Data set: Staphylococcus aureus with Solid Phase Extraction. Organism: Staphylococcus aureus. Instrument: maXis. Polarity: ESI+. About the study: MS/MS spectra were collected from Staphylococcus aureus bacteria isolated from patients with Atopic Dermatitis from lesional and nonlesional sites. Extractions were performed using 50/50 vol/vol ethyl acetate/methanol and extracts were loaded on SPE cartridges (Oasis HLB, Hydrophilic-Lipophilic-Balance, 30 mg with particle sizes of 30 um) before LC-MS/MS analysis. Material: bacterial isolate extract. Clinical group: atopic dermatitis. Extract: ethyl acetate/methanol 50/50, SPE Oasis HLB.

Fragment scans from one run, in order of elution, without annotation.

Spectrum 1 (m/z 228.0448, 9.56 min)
90.974 10
228.044 100

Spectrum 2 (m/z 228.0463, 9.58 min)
99.042 10
109.102 13
191.178 15
208.034 14
228.045 100

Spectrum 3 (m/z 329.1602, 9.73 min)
189.070 13
237.957 5
259.129 13
283.150 8
304.983 16
313.280 18
329.158 100

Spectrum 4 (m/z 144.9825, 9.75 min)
121.966 100
144.981 54

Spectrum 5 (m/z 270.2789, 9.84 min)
190.096 10
212.055 8
254.252 16
265.059 16
268.098 11
270.281 100

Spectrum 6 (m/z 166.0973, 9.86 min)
90.965 6
124.086 38
126.078 7
166.099 100

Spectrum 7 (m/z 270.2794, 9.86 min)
269.109 18
269.139 9
270.028 13
270.058 8
270.079 7
270.136 4
270.280 100
270.322 23

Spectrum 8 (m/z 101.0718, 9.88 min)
100.074 11
100.109 12
101.070 100

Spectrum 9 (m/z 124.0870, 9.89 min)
96.063 2
124.087 100

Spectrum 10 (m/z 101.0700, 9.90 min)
101.070 100
101.381 1
101.429 1

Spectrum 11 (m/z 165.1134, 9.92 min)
107.066 11
124.085 23
165.111 100

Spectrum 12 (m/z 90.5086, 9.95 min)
84.946 81
87.003 100
88.006 56

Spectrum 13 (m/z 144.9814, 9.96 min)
84.965 12
92.944 7
93.953 10
103.953 6
114.954 19
115.962 28
116.968 22
117.065 5
117.956 14
117.975 12
118.969 8
121.966 100
123.962 8
128.960 10
132.971 17
134.955 11
135.953 5
135.972 11
140.993 5
144.979 80
